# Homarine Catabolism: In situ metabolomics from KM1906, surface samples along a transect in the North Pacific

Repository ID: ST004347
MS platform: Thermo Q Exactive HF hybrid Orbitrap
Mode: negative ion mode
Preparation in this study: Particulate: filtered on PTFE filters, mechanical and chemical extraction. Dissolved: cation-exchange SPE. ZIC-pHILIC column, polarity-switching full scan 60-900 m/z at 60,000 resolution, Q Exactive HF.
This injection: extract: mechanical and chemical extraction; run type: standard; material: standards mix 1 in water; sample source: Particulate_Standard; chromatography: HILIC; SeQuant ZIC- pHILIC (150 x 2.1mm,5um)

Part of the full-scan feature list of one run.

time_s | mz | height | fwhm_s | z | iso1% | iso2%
473 | 96.976 | 8.6e5 | 5 | - | - | -
478 | 96.976 | 8.3e5 | 5 | - | - | -
481 | 61.987 | 2.8e6 | 14 | - | - | -
482 | 116.071 | 1.2e6 | 16 | - | - | -
484 | 106.040 | 1.0e6 | 4 | - | - | -
484 | 83.024 | 5.1e5 | 5 | - | - | -
485 | 208.934 | 3.3e6 | 31 | - | - | -
485 | 286.912 | 1.2e6 | 33 | - | - | -
485 | 96.976 | 8.1e5 | 12 | - | - | -
485 | 209.934 | 3.5e5 | 30 | - | - | -
486 | 288.909 | 5.7e5 | 33 | - | - | -
487 | 210.931 | 1.4e6 | 31 | - | - | -
487 | 102.055 | 4.8e5 | 24 | - | - | -
490 | 134.894 | 3.4e5 | 14 | - | - | -
491 | 106.040 | 1.3e6 | 4 | - | - | -
492 | 80.964 | 7.6e5 | 25 | - | - | -
500 | 61.017 | 4.9e5 | 7 | - | - | -
501 | 74.993 | 1.2e6 | 27 | - | - | -
502 | 95.979 | 1.2e6 | 19 | - | - | -
504 | 293.115 | 7.3e6 | 24 | 1 | 16 | -
504 | 106.040 | 1.1e6 | 12 | - | - | -
504 | 83.024 | 3.5e5 | 11 | - | - | -
507 | 61.987 | 2.9e6 | 15 | - | - | -
507 | 90.970 | 6.3e5 | 65 | - | - | -
510 | 211.912 | 3.2e5 | 7 | - | - | -
511 | 74.993 | 1.3e6 | 5 | - | - | -
512 | 180.066 | 3.2e6 | 24 | 1 | 10 | -
515 | 161.045 | 3.2e5 | 4 | - | - | -
515 | 61.987 | 3.0e6 | 8 | - | - | -
515 | 74.993 | 1.4e6 | 5 | - | - | -
519 | 61.987 | 3.2e6 | 4 | - | - | -
520 | 95.979 | 1.4e6 | 22 | - | - | -
521 | 96.976 | 9.1e5 | 22 | - | - | -
522 | 128.071 | 1.2e6 | 5 | 1 | 7 | -
524 | 338.004 | 4.7e5 | 18 | - | - | -
525 | 96.976 | 9.3e5 | 11 | - | - | -
526 | 61.987 | 2.9e6 | 12 | - | - | -
528 | 307.043 | 2.6e6 | 20 | 1 | 11 | 10
528 | 164.038 | 1.8e6 | 23 | - | - | -
528 | 181.061 | 3.3e5 | 22 | - | - | -
530 | 95.975 | 3.7e5 | 42 | - | - | -
533 | 272.884 | 3.7e5 | 218 | - | - | -
534 | 61.987 | 3.0e6 | 15 | - | - | -
536 | 187.108 | 6.7e6 | 19 | 1 | 8 | -
536 | 74.993 | 1.5e6 | 14 | - | - | -
536 | 361.074 | 3.4e5 | 13 | 1 | 20 | -
537 | 211.911 | 3.5e5 | 5 | - | - | -
538 | 61.017 | 5.4e5 | 9 | - | - | -
539 | 90.970 | 6.5e5 | 14 | - | - | -
539 | 195.906 | 3.2e5 | 213 | - | - | -
540 | 96.976 | 8.9e5 | 16 | - | - | -
541 | 114.055 | 8.0e5 | 10 | - | - | -
543 | 114.055 | 8.2e5 | 9 | - | - | -
546 | 75.008 | 3.6e5 | 35 | - | - | -
547 | 308.995 | 4.9e5 | 27 | - | - | -
549 | 135.029 | 9.8e6 | 26 | 1 | 5 | 1
551 | 386.973 | 3.3e5 | 26 | 1 | 28 | -
551 | 74.993 | 1.7e6 | 11 | - | - | -
553 | 96.976 | 9.5e5 | 6 | - | - | -
553 | 80.964 | 8.4e5 | 91 | - | - | -
555 | 214.080 | 5.5e5 | 168 | 1 | 15 | -
555 | 107.035 | 5.3e5 | 15 | - | - | -
558 | 61.017 | 7.6e5 | 9 | - | - | -
558 | 211.912 | 5.9e5 | 10 | - | - | -
558 | 61.018 | 3.3e5 | 5 | - | - | -
559 | 95.979 | 1.3e6 | 84 | - | - | -
561 | 90.970 | 8.1e5 | 25 | - | - | -
562 | 383.115 | 5.0e6 | 21 | - | - | -
562 | 194.905 | 1.8e6 | 283 | - | - | -
564 | 74.993 | 2.0e6 | 6 | - | - | -
564 | 96.976 | 8.9e5 | 11 | - | - | -
565 | 83.024 | 4.2e5 | 13 | - | - | -
568 | 384.118 | 7.6e5 | 21 | - | - | -
569 | 61.017 | 5.4e5 | 5 | - | - | -
569 | 211.911 | 5.3e5 | 5 | - | - | -
569 | 212.235 | 3.5e5 | 5 | - | - | -
570 | 90.970 | 7.9e5 | 6 | - | - | -
571 | 106.040 | 1.5e6 | 26 | 1 | 6 | -
571 | 61.987 | 2.9e6 | 30 | - | - | -
571 | 96.976 | 8.7e5 | 10 | - | - | -
578 | 292.892 | 4.7e5 | 117 | - | - | -
581 | 61.987 | 2.7e6 | 5 | - | - | -
581 | 61.017 | 5.7e5 | 5 | - | - | -
583 | 116.927 | 1.4e6 | 95 | - | - | -
585 | 61.987 | 2.6e6 | 5 | - | - | -
586 | 106.040 | 1.7e6 | 5 | - | - | -
586 | 109.040 | 5.6e5 | 5 | - | - | -
586 | 107.035 | 4.1e5 | 10 | - | - | -
587 | 96.976 | 9.8e5 | 19 | - | - | -
590 | 116.927 | 1.3e6 | 54 | - | - | -
591 | 172.957 | 7.6e6 | 232 | - | - | -
591 | 154.947 | 3.6e6 | 162 | - | - | -
591 | 61.987 | 2.7e6 | 15 | - | - | -
591 | 74.993 | 2.2e6 | 25 | - | - | -
591 | 157.036 | 1.5e6 | 20 | - | - | -
595 | 144.102 | 3.8e5 | 14 | - | - | -
596 | 173.957 | 8.4e5 | 222 | - | - | -
597 | 96.976 | 8.9e5 | 4 | - | - | -
597 | 95.975 | 3.5e5 | 104 | - | - | -
599 | 250.093 | 5.3e5 | 23 | - | - | -
600 | 106.040 | 2.7e6 | 4 | - | - | -
600 | 83.024 | 6.3e5 | 4 | - | - | -
600 | 107.035 | 6.0e5 | 4 | - | - | -
600 | 109.040 | 5.2e5 | 4 | - | - | -
600 | 132.056 | 4.5e5 | 4 | - | - | -
602 | 96.976 | 9.0e5 | 5 | - | - | -
602 | 174.954 | 5.7e5 | 225 | - | - | -
605 | 89.023 | 5.1e5 | 28 | - | - | -
606 | 61.017 | 4.6e5 | 14 | - | - | -
607 | 61.987 | 2.6e6 | 5 | - | - | -
608 | 96.976 | 8.2e5 | 10 | - | - | -
609 | 310.902 | 5.5e5 | 115 | - | - | -
610 | 74.993 | 2.6e6 | 17 | - | - | -
610 | 232.925 | 1.2e6 | 267 | - | - | -
611 | 106.040 | 1.5e6 | 6 | 1 | 5 | -
611 | 83.024 | 5.0e5 | 4 | - | - | -
613 | 61.987 | 2.5e6 | 7 | - | - | -
613 | 115.075 | 3.2e5 | 77 | - | - | -
615 | 96.976 | 8.4e5 | 5 | - | - | -
616 | 95.979 | 1.3e6 | 12 | - | - | -
619 | 61.017 | 3.3e5 | 8 | - | - | -
620 | 218.067 | 5.8e5 | 23 | - | - | -
621 | 288.120 | 4.7e6 | 24 | - | - | -
621 | 117.018 | 6.1e5 | 28 | - | - | -
623 | 61.987 | 2.5e6 | 7 | - | - | -
623 | 118.050 | 1.6e6 | 29 | - | - | -
623 | 106.040 | 1.2e6 | 5 | - | - | -
623 | 143.555 | 5.3e5 | 22 | - | - | -
623 | 107.035 | 3.8e5 | 5 | - | - | -
624 | 95.979 | 1.3e6 | 26 | - | - | -
624 | 289.124 | 5.5e5 | 24 | 1 | 14 | -
625 | 96.976 | 7.8e5 | 5 | - | - | -
628 | 61.987 | 2.5e6 | 5 | - | - | -
628 | 154.061 | 1.5e6 | 39 | - | - | -
628 | 96.976 | 8.1e5 | 11 | - | - | -
630 | 165.019 | 4.1e5 | 113 | - | - | -
634 | 106.040 | 2.6e6 | 4 | - | - | -
634 | 107.035 | 8.9e5 | 4 | - | - | -
634 | 109.040 | 7.0e5 | 4 | - | - | -
634 | 83.024 | 6.4e5 | 4 | - | - | -
634 | 132.056 | 5.2e5 | 4 | - | - | -
634 | 91.029 | 3.5e5 | 4 | - | - | -
637 | 174.048 | 3.4e5 | 24 | - | - | -
637 | 93.033 | 9.2e5 | 29 | - | - | -
638 | 61.987 | 2.3e6 | 4 | - | - | -
638 | 347.011 | 6.6e5 | 25 | 1 | 15 | -
639 | 173.045 | 4.1e6 | 24 | - | - | -
640 | 96.976 | 8.4e5 | 6 | - | - | -
640 | 75.993 | 4.0e5 | 76 | - | - | -
640 | 137.023 | 3.7e5 | 14 | - | - | -
642 | 80.964 | 8.2e5 | 97 | - | - | -
643 | 130.050 | 1.2e6 | 16 | 1 | 7 | -
643 | 131.045 | 7.7e5 | 32 | - | - | -
643 | 76.990 | 4.8e5 | 92 | - | - | -
644 | 61.987 | 2.4e6 | 10 | - | - | -
644 | 145.061 | 1.4e6 | 25 | 1 | 11 | -
645 | 96.976 | 8.4e5 | 10 | - | - | -
647 | 83.024 | 3.3e5 | 10 | - | - | -
651 | 116.927 | 1.2e6 | 19 | - | - | -
651 | 107.035 | 5.9e5 | 4 | - | - | -
651 | 214.080 | 5.3e5 | 179 | - | - | -
652 | 61.017 | 7.7e5 | 5 | - | - | -
652 | 155.946 | 4.1e5 | 183 | - | - | -
652 | 212.236 | 3.9e5 | 5 | - | - | -
652 | 211.911 | 3.8e5 | 5 | - | - | -
653 | 61.987 | 2.4e6 | 5 | - | - | -
655 | 106.040 | 1.7e6 | 4 | - | - | -
655 | 107.035 | 7.1e5 | 4 | - | - | -
655 | 132.056 | 4.5e5 | 7 | - | - | -
656 | 95.979 | 1.2e6 | 12 | - | - | -
656 | 96.976 | 7.6e5 | 6 | - | - | -
656 | 125.017 | 8.0e5 | 6 | - | - | -
657 | 88.039 | 6.0e5 | 6 | - | - | -
660 | 95.979 | 1.2e6 | 11 | - | - | -
661 | 61.987 | 2.3e6 | 6 | - | - | -
661 | 96.976 | 7.9e5 | 9 | - | - | -
661 | 98.006 | 5.6e5 | 17 | - | - | -
662 | 228.081 | 5.1e5 | 16 | 1 | 14 | -
663 | 125.017 | 1.3e6 | 6 | 1 | 7 | 6
663 | 88.039 | 8.7e5 | 11 | - | - | -
664 | 132.983 | 5.7e5 | 51 | - | - | -
664 | 130.061 | 4.3e5 | 15 | - | - | -
665 | 116.927 | 1.1e6 | 25 | - | - | -
665 | 61.987 | 2.3e6 | 4 | - | - | -
665 | 353.060 | 1.6e6 | 30 | 1 | 14 | -
665 | 125.017 | 1.3e6 | 7 | - | - | -
665 | 94.989 | 5.8e5 | 54 | - | - | -
665 | 78.958 | 3.2e5 | 25 | - | - | -
666 | 318.096 | 1.6e6 | 13 | - | - | -
666 | 256.096 | 4.4e5 | 15 | - | - | -
667 | 171.006 | 1.6e6 | 15 | - | - | -
667 | 104.034 | 5.5e5 | 23 | - | - | -
667 | 197.022 | 4.0e5 | 13 | - | - | -
669 | 61.987 | 2.3e6 | 16 | - | - | -
669 | 76.990 | 5.6e5 | 20 | - | - | -
670 | 75.993 | 5.2e5 | 34 | - | - | -
670 | 144.066 | 4.6e5 | 23 | - | - | -
671 | 188.056 | 1.2e7 | 24 | - | - | -
671 | 128.034 | 9.6e5 | 24 | - | - | -
673 | 189.059 | 9.3e5 | 23 | 1 | 14 | -
681 | 132.983 | 7.4e5 | 17 | - | - | -
682 | 245.087 | 4.6e5 | 45 | - | - | -
685 | 61.987 | 2.3e6 | 6 | - | - | -
686 | 306.077 | 1.6e6 | 24 | 1 | 11 | 5
686 | 116.927 | 1.1e6 | 21 | - | - | -
686 | 96.969 | 6.0e5 | 79 | - | - | -
689 | 115.075 | 3.2e5 | 115 | - | - | -
691 | 146.045 | 1.2e6 | 28 | - | - | -
693 | 96.976 | 8.2e5 | 26 | - | - | -
693 | 107.035 | 5.2e5 | 5 | - | - | -
694 | 106.040 | 1.8e6 | 16 | - | - | -
695 | 61.987 | 2.5e6 | 25 | - | - | -
695 | 132.056 | 3.9e5 | 10 | - | - | -
697 | 341.109 | 4.6e6 | 15 | 1 | 14 | 3
697 | 102.055 | 4.0e5 | 28 | - | - | -
700 | 80.964 | 6.2e5 | 45 | - | - | -
701 | 154.947 | 3.0e6 | 92 | - | - | -
702 | 96.976 | 6.8e5 | 5 | - | - | -
702 | 124.006 | 4.8e5 | 15 | - | - | -
702 | 61.017 | 3.8e5 | 10 | - | - | -
703 | 166.028 | 5.4e6 | 15 | 1 | 3 | 5
704 | 83.024 | 5.1e5 | 21 | - | - | -
704 | 109.040 | 4.8e5 | 20 | - | - | -
706 | 267.048 | 8.1e5 | 35 | - | - | -
706 | 174.088 | 8.7e5 | 19 | - | - | -
706 | 96.976 | 7.8e5 | 6 | - | - | -
707 | 131.082 | 1.1e6 | 15 | 1 | 6 | -
708 | 95.979 | 1.2e6 | 61 | - | - | -
708 | 109.040 | 3.6e5 | 3 | - | - | -
713 | 112.039 | 3.5e5 | 22 | - | - | -
715 | 156.029 | 1.9e6 | 22 | 1 | 8 | -
716 | 61.987 | 2.2e6 | 13 | - | - | -
716 | 174.040 | 1.0e6 | 20 | 1 | 10 | -
716 | 132.029 | 6.5e5 | 31 | - | - | -
721 | 239.017 | 3.4e5 | 29 | - | - | -
723 | 96.976 | 6.6e5 | 5 | - | - | -
729 | 96.976 | 7.0e5 | 7 | - | - | -
729 | 271.105 | 6.0e5 | 22 | - | - | -
730 | 61.987 | 2.0e6 | 9 | - | - | -
730 | 61.017 | 4.5e5 | 7 | - | - | -
732 | 95.979 | 1.0e6 | 8 | - | - | -
732 | 116.927 | 6.9e5 | 9 | - | - | -
733 | 73.028 | 3.2e5 | 38 | - | - | -
735 | 76.990 | 8.1e5 | 65 | - | - | -
735 | 109.040 | 4.6e5 | 5 | - | - | -
736 | 117.018 | 1.6e6 | 17 | - | - | -
736 | 106.040 | 1.6e6 | 5 | 1 | 6 | -
736 | 107.035 | 5.0e5 | 7 | - | - | -
736 | 134.046 | 1.3e6 | 20 | 1 | 7 | 11
736 | 101.023 | 1.2e6 | 14 | - | - | -
739 | 145.013 | 3.4e6 | 22 | 1 | 6 | -
739 | 101.023 | 1.1e6 | 10 | 1 | 6 | -
739 | 76.990 | 8.8e5 | 7 | - | - | -
739 | 134.981 | 4.0e5 | 68 | - | - | -
739 | 133.984 | 3.8e5 | 60 | - | - | -
742 | 75.993 | 7.9e5 | 71 | - | - | -
744 | 61.987 | 2.0e6 | 10 | - | - | -
746 | 96.976 | 6.6e5 | 15 | - | - | -
747 | 61.987 | 2.0e6 | 8 | - | - | -
749 | 75.993 | 7.2e5 | 5 | - | - | -
750 | 132.983 | 1.3e6 | 79 | - | - | -
750 | 76.990 | 7.5e5 | 8 | - | - | -
750 | 116.927 | 6.8e5 | 25 | - | - | -
754 | 109.040 | 5.7e5 | 5 | - | - | -
754 | 83.024 | 4.8e5 | 5 | - | - | -
755 | 106.040 | 2.2e6 | 5 | - | - | -
755 | 145.051 | 3.3e5 | 5 | - | - | -
755 | 80.964 | 6.5e5 | 5 | - | - | -
756 | 95.979 | 9.8e5 | 25 | - | - | -
757 | 75.993 | 7.9e5 | 19 | - | - | -
757 | 134.960 | 7.2e5 | 251 | - | - | -
758 | 61.987 | 1.9e6 | 24 | - | - | -
763 | 115.003 | 8.8e5 | 12 | - | - | -
764 | 76.990 | 8.2e5 | 12 | - | - | -
765 | 221.972 | 6.2e5 | 22 | - | - | -
765 | 96.976 | 6.1e5 | 27 | - | - | -
765 | 122.024 | 5.0e5 | 20 | - | - | -
769 | 116.927 | 6.2e5 | 14 | - | - | -
772 | 106.040 | 1.8e6 | 6 | - | - | -
772 | 107.035 | 8.0e5 | 4 | - | - | -
772 | 214.081 | 4.0e5 | 7 | - | - | -
772 | 83.024 | 4.0e5 | 4 | - | - | -
772 | 132.056 | 3.7e5 | 5 | - | - | -
772 | 145.051 | 3.2e5 | 5 | - | - | -
774 | 75.993 | 7.1e5 | 14 | - | - | -
775 | 133.013 | 4.0e6 | 30 | - | - | -
777 | 109.040 | 4.3e5 | 5 | - | - | -
777 | 83.024 | 4.2e5 | 5 | - | - | -
778 | 106.040 | 1.4e6 | 16 | - | - | -
780 | 132.983 | 1.4e6 | 24 | - | - | -
781 | 116.927 | 7.4e5 | 8 | - | - | -
784 | 61.987 | 1.7e6 | 8 | - | - | -
786 | 76.990 | 9.7e5 | 31 | - | - | -
787 | 61.017 | 4.3e5 | 10 | - | - | -
788 | 200.986 | 3.7e5 | 67 | - | - | -
789 | 80.964 | 6.4e5 | 70 | - | - | -
789 | 96.969 | 5.2e5 | 39 | - | - | -
790 | 61.987 | 1.7e6 | 5 | - | - | -
790 | 95.979 | 8.5e5 | 106 | - | - | -
791 | 116.927 | 7.0e5 | 14 | - | - | -
795 | 106.040 | 3.1e6 | 5 | 1 | 5 | -
795 | 61.987 | 1.7e6 | 5 | - | - | -
795 | 107.035 | 1.0e6 | 5 | - | - | -
795 | 132.056 | 7.0e5 | 6 | - | - | -
795 | 109.040 | 6.3e5 | 6 | - | - | -
795 | 83.024 | 4.7e5 | 6 | - | - | -
795 | 91.029 | 4.3e5 | 6 | - | - | -
795 | 145.051 | 4.3e5 | 8 | - | - | -
795 | 118.040 | 3.7e5 | 5 | - | - | -
795 | 120.056 | 3.3e5 | 5 | - | - | -
796 | 134.960 | 6.3e5 | 4 | - | - | -
796 | 96.976 | 5.7e5 | 12 | - | - | -
799 | 289.116 | 6.8e5 | 17 | - | - | -
802 | 61.987 | 1.8e6 | 12 | - | - | -
802 | 96.976 | 5.0e5 | 4 | - | - | -
804 | 75.993 | 8.0e5 | 16 | - | - | -
807 | 96.976 | 5.8e5 | 21 | - | - | -
810 | 61.017 | 3.5e5 | 15 | - | - | -
811 | 214.080 | 5.1e5 | 200 | - | - | -
812 | 61.987 | 1.7e6 | 5 | - | - | -
812 | 134.960 | 6.6e5 | 93 | - | - | -
812 | 116.927 | 5.2e5 | 29 | - | - | -
813 | 211.912 | 3.5e5 | 11 | - | - | -
817 | 61.987 | 1.6e6 | 8 | - | - | -
817 | 76.990 | 9.1e5 | 9 | - | - | -
819 | 259.023 | 7.7e5 | 32 | 1 | 11 | -
824 | 134.981 | 4.5e5 | 80 | - | - | -
827 | 61.017 | 4.9e5 | 10 | - | - | -
829 | 96.976 | 5.4e5 | 11 | - | - | -
830 | 61.987 | 1.5e6 | 5 | - | - | -
831 | 76.990 | 9.4e5 | 12 | - | - | -
833 | 106.040 | 1.0e6 | 10 | - | - | -
833 | 107.035 | 3.4e5 | 11 | - | - | -
836 | 61.987 | 1.5e6 | 4 | - | - | -
838 | 76.990 | 9.3e5 | 7 | - | - | -
842 | 96.976 | 5.2e5 | 13 | - | - | -
844 | 76.990 | 1.0e6 | 21 | - | - | -
847 | 106.040 | 1.7e6 | 6 | - | - | -
847 | 107.035 | 5.6e5 | 6 | - | - | -
847 | 83.024 | 4.4e5 | 5 | - | - | -
847 | 132.056 | 3.6e5 | 11 | - | - | -
848 | 96.959 | 5.6e6 | 28 | - | - | -
849 | 61.987 | 1.4e6 | 16 | - | - | -
849 | 214.081 | 3.9e5 | 10 | - | - | -
856 | 136.939 | 5.3e5 | 27 | - | - | -
856 | 96.976 | 5.2e5 | 12 | - | - | -
860 | 61.017 | 4.8e5 | 6 | - | - | -
864 | 106.040 | 1.3e6 | 7 | - | - | -
864 | 109.040 | 4.5e5 | 4 | - | - | -
864 | 107.035 | 3.9e5 | 8 | - | - | -
866 | 76.990 | 9.4e5 | 8 | - | - | -
869 | 61.017 | 5.3e5 | 10 | - | - | -
870 | 61.017 | 3.4e5 | 14 | - | - | -
873 | 148.961 | 6.8e5 | 162 | - | - | -
874 | 61.987 | 1.2e6 | 4 | - | - | -
877 | 129.018 | 3.7e6 | 21 | 1 | 7 | -
878 | 173.009 | 1.1e7 | 21 | 1 | 7 | 1
878 | 111.008 | 9.1e5 | 20 | - | - | -
879 | 85.028 | 1.6e6 | 20 | 1 | 6 | -
881 | 76.990 | 9.9e5 | 12 | - | - | -
883 | 61.987 | 1.3e6 | 9 | - | - | -
883 | 96.976 | 5.0e5 | 28 | - | - | -
886 | 133.984 | 5.0e5 | 179 | - | - | -
886 | 75.993 | 9.0e5 | 44 | - | - | -
887 | 191.019 | 1.1e6 | 17 | 1 | 7 | -
891 | 61.987 | 1.3e6 | 5 | - | - | -
893 | 76.990 | 9.7e5 | 20 | - | - | -
895 | 61.987 | 1.4e6 | 6 | - | - | -
903 | 61.987 | 1.2e6 | 6 | - | - | -
910 | 61.987 | 1.2e6 | 7 | - | - | -
910 | 96.976 | 4.4e5 | 9 | - | - | -
914 | 106.040 | 1.6e6 | 5 | - | - | -
914 | 132.056 | 4.4e5 | 4 | - | - | -
915 | 76.990 | 9.5e5 | 5 | - | - | -
917 | 61.987 | 1.2e6 | 11 | - | - | -
917 | 75.993 | 8.7e5 | 16 | - | - | -
918 | 80.964 | 7.1e5 | 57 | - | - | -
924 | 95.979 | 6.9e5 | 43 | - | - | -
930 | 106.040 | 2.1e6 | 10 | 1 | 7 | -
930 | 61.987 | 1.3e6 | 7 | - | - | -
930 | 107.035 | 8.2e5 | 5 | - | - | -
930 | 109.040 | 6.6e5 | 10 | - | - | -
930 | 83.024 | 6.3e5 | 10 | - | - | -
930 | 132.056 | 5.2e5 | 6 | - | - | -
930 | 91.029 | 3.2e5 | 11 | - | - | -
933 | 75.993 | 8.0e5 | 4 | - | - | -
933 | 76.990 | 1.0e6 | 11 | - | - | -
934 | 272.884 | 5.3e5 | 98 | - | - | -
937 | 106.040 | 1.8e6 | 6 | 1 | 4 | -
937 | 109.040 | 5.5e5 | 6 | - | - | -
938 | 107.035 | 5.0e5 | 6 | - | - | -
939 | 116.927 | 2.6e6 | 104 | - | - | -
939 | 95.979 | 7.1e5 | 36 | - | - | -
940 | 195.906 | 5.0e5 | 102 | 1 | 14 | -
941 | 194.905 | 2.8e6 | 104 | - | - | -
941 | 133.984 | 4.7e5 | 12 | - | - | -
942 | 61.987 | 1.1e6 | 4 | - | - | -
943 | 76.969 | 1.8e6 | 193 | - | - | -
945 | 76.990 | 1.0e6 | 12 | - | - | -
947 | 117.928 | 3.2e5 | 61 | - | - | -
